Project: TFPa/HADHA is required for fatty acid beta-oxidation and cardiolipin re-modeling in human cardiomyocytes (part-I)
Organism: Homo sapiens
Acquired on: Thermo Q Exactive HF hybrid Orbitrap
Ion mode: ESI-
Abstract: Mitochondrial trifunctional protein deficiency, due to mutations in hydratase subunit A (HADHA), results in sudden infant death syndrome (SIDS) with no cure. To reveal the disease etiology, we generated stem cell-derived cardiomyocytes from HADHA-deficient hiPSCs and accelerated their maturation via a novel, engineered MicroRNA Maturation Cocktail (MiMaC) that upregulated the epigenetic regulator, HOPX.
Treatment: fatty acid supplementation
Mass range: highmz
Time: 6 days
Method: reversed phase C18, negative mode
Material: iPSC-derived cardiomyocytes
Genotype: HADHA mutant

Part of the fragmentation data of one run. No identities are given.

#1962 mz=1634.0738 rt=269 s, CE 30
  70.054 / 0.15
  98.877 / 0.16
  124.691 / 0.16
  134.034 / 0.15
  148.089 / 0.19
  191.386 / 0.17
  241.011 / 0.17
  249.314 / 0.17
  272.803 / 0.18
  283.265 / 0.66
  304.258 / 0.90
  713.720 / 0.27
  820.369 / 0.19
  885.548 / 1.00
  1083.826 / 0.19
  1557.921 / 0.19

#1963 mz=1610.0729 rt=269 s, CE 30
  71.927 / 0.22
  75.527 / 0.24
  82.106 / 0.26
  120.173 / 0.22
  120.532 / 0.24
  241.013 / 0.40
  279.232 / 0.26
  304.258 / 1.00
  311.124 / 0.28
  504.101 / 0.26
  507.535 / 0.30
  713.459 / 0.45
  861.552 / 0.37

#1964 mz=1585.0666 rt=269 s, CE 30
  78.958 / 0.24
  82.350 / 0.18
  99.466 / 0.20
  115.560 / 0.23
  175.628 / 0.18
  178.471 / 0.24
  218.854 / 0.21
  283.264 / 1.00
  304.231 / 0.82
  320.940 / 0.20
  713.055 / 0.25
  892.789 / 0.25
  1214.109 / 0.21
  1535.783 / 0.21

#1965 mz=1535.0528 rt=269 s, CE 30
  78.958 / 0.19
  80.429 / 0.15
  89.603 / 0.15
  281.250 / 1.00
  304.259 / 0.73
  514.372 / 0.16
  651.049 / 0.17
  711.183 / 0.19
  786.529 / 0.23
  906.921 / 0.17
  1055.850 / 0.18

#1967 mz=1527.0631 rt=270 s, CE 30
  97.328 / 0.16
  110.299 / 0.15
  211.564 / 0.15
  276.131 / 0.16
  281.249 / 0.87
  304.246 / 1.00
  747.521 / 0.81

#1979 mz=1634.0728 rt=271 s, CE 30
  92.513 / 0.14
  182.034 / 0.16
  209.999 / 0.22
  304.246 / 1.00
  415.464 / 0.17
  947.182 / 0.18

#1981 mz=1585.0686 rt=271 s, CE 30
  94.200 / 0.24
  152.995 / 0.41
  238.022 / 0.25
  283.266 / 1.00
  304.259 / 0.94
  314.033 / 0.26
  397.235 / 0.26

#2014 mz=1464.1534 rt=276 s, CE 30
  78.958 / 0.24
  168.042 / 0.28
  191.966 / 0.02
  304.261 / 0.08
  687.545 / 1.00
  687.682 / 0.03
  712.172 / 0.03

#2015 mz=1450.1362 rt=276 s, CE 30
  78.958 / 0.32
  168.042 / 0.37
  299.347 / 0.05
  304.240 / 0.21
  310.891 / 0.04
  622.896 / 0.05
  687.545 / 1.00
  988.539 / 0.04

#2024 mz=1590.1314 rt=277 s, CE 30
  79.151 / 0.13
  94.207 / 0.15
  97.340 / 0.22
  97.539 / 0.16
  110.268 / 0.17
  112.247 / 0.14
  142.311 / 0.14
  143.520 / 0.15
  241.012 / 0.16
  283.265 / 0.24
  304.266 / 0.68
  305.247 / 0.16
  503.166 / 0.17
  712.682 / 0.24
  712.808 / 0.19
  887.566 / 1.00
  1024.169 / 0.17
  1150.321 / 0.20

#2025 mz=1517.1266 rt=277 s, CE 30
  72.058 / 0.10
  78.958 / 0.20
  98.188 / 0.11
  105.126 / 0.12
  107.517 / 0.11
  149.804 / 0.12
  168.043 / 0.21
  208.693 / 0.11
  304.254 / 0.70
  337.092 / 0.16
  428.424 / 0.11
  687.549 / 1.00
  714.307 / 0.20

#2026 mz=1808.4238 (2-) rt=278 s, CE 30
  74.826 / 0.04
  78.958 / 0.20
  102.056 / 0.04
  114.316 / 0.04
  168.042 / 0.28
  304.251 / 0.22
  365.844 / 0.05
  687.546 / 1.00
  688.551 / 0.33
  711.143 / 0.04
  833.319 / 0.05
  1955.003 / 0.04
  3172.708 / 0.05

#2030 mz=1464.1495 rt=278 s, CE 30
  78.958 / 0.34
  168.042 / 0.32
  687.545 / 1.00

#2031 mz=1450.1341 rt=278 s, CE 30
  78.958 / 0.22
  168.042 / 0.23
  304.241 / 0.10
  309.343 / 0.02
  687.544 / 1.00

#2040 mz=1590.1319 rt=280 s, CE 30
  91.148 / 0.10
  105.131 / 0.10
  110.720 / 0.10
  188.584 / 0.09
  196.068 / 0.11
  241.012 / 0.21
  248.837 / 0.12
  283.265 / 0.38
  304.245 / 0.62
  305.249 / 0.40
  487.922 / 0.11
  505.583 / 0.11
  887.560 / 1.00
  1475.216 / 0.13

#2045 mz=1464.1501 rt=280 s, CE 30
  78.958 / 0.23
  166.054 / 0.03
  168.042 / 0.26
  300.049 / 0.04
  304.224 / 0.08
  304.264 / 0.07
  687.544 / 1.00
  759.591 / 0.04
  1306.873 / 0.04

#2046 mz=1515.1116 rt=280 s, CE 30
  78.958 / 0.21
  91.449 / 0.10
  92.926 / 0.09
  96.648 / 0.08
  101.595 / 0.08
  152.994 / 0.37
  283.264 / 1.00
  304.236 / 0.50
  305.249 / 0.19
  325.771 / 0.11
  377.798 / 0.09
  419.254 / 0.12
  590.515 / 0.11
  596.843 / 0.10
  725.507 / 0.41
  812.539 / 0.20
  1090.440 / 0.11

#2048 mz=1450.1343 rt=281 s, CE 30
  78.958 / 0.22
  304.228 / 0.38
  304.267 / 0.36
  475.157 / 0.17
  672.248 / 0.16
  687.544 / 1.00

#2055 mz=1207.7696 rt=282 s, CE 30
  87.008 / 0.76
  136.178 / 0.18
  234.176 / 0.17
  290.088 / 0.96
  304.233 / 0.66
  304.268 / 0.19
  442.929 / 0.18
  789.117 / 0.16
  1115.736 / 0.17
  1207.776 / 1.00

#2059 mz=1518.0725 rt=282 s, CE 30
  75.864 / 0.13
  78.958 / 0.28
  82.954 / 0.12
  142.745 / 0.14
  152.995 / 0.25
  283.265 / 1.00
  304.249 / 0.75
  305.247 / 0.19
  335.827 / 0.13
  394.144 / 0.12
  434.416 / 0.12
  536.244 / 0.13
  603.598 / 0.17
  711.167 / 0.15
  725.513 / 0.49
  812.541 / 0.29
  899.531 / 0.16
  1352.074 / 0.15

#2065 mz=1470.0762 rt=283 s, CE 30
  227.201 / 0.87
  255.233 / 0.95
  304.257 / 0.64
  690.508 / 1.00

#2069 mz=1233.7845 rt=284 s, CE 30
  87.007 / 0.76
  125.013 / 0.18
  126.054 / 0.16
  127.853 / 0.16
  289.015 / 0.17
  290.088 / 1.00
  304.225 / 0.52
  304.264 / 0.52
  355.892 / 0.20
  483.409 / 0.20
  502.896 / 0.20
  546.650 / 0.19
  712.852 / 0.21
  1233.775 / 0.74

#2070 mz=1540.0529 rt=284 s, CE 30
  72.195 / 0.19
  78.958 / 0.30
  79.898 / 0.20
  97.538 / 0.17
  112.736 / 0.21
  152.995 / 0.89
  229.838 / 0.23
  283.265 / 0.96
  291.585 / 0.19
  304.240 / 1.00
  391.573 / 0.24
  632.108 / 0.23
  711.165 / 0.28
  834.522 / 0.82
  945.342 / 0.24

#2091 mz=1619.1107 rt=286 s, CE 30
  72.525 / 0.14
  73.470 / 0.13
  74.264 / 0.13
  78.181 / 0.15
  78.958 / 0.16
  86.346 / 0.14
  217.571 / 0.13
  236.805 / 0.14
  241.011 / 0.18
  243.603 / 0.14
  283.266 / 0.60
  294.360 / 0.17
  304.232 / 0.66
  304.272 / 0.27
  305.248 / 0.47
  711.208 / 0.19
  887.569 / 1.00

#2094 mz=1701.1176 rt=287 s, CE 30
  180.793 / 0.21
  241.012 / 0.24
  283.264 / 0.77
  304.230 / 0.77
  304.270 / 0.38
  305.247 / 0.18
  308.462 / 0.20
  454.448 / 0.21
  664.048 / 0.23
  714.412 / 0.36
  887.569 / 0.74
  888.565 / 1.00
  906.662 / 0.27

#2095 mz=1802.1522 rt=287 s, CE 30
  72.409 / 0.22
  91.469 / 0.23
  101.476 / 0.21
  116.331 / 0.23
  147.072 / 0.22
  198.416 / 0.23
  241.011 / 0.47
  283.264 / 1.00
  304.233 / 0.63
  304.267 / 0.36
  305.252 / 0.25
  887.566 / 0.29
  888.566 / 0.44
  913.585 / 0.29
  914.593 / 0.37
  968.096 / 0.27
  1261.983 / 0.27
  1442.966 / 0.30

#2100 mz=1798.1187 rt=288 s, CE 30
  72.783 / 0.16
  81.982 / 0.17
  130.048 / 0.18
  199.927 / 0.18
  241.011 / 0.21
  291.557 / 0.18
  304.251 / 1.00
  857.156 / 0.19
  887.559 / 0.31
  888.569 / 0.25
  942.763 / 0.20

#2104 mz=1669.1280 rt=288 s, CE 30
  72.912 / 0.18
  78.958 / 0.21
  125.403 / 0.18
  144.813 / 0.16
  229.886 / 0.17
  241.012 / 0.35
  283.264 / 0.33
  304.244 / 1.00
  305.249 / 0.37
  449.293 / 0.18
  704.646 / 0.20
  714.160 / 0.31
  887.567 / 0.73
  888.566 / 0.98

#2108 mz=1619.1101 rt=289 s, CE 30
  119.021 / 0.13
  124.645 / 0.14
  143.344 / 0.13
  182.628 / 0.13
  239.070 / 0.15
  241.011 / 0.16
  283.264 / 0.59
  304.230 / 0.40
  304.270 / 0.19
  305.248 / 0.26
  375.550 / 0.14
  477.096 / 0.13
  750.833 / 0.13
  755.038 / 0.13
  768.476 / 0.13
  887.568 / 1.00
  911.924 / 0.13
  1427.838 / 0.14

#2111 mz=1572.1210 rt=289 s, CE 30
  70.141 / 0.18
  84.117 / 0.18
  89.682 / 0.24
  94.620 / 0.17
  111.697 / 0.18
  112.963 / 0.21
  120.058 / 0.19
  122.993 / 0.21
  127.250 / 0.19
  253.216 / 0.22
  255.233 / 1.00
  303.234 / 0.34
  304.258 / 0.73
  376.088 / 0.21
  408.025 / 0.19
  711.229 / 0.28
  716.524 / 0.27
  766.543 / 0.27
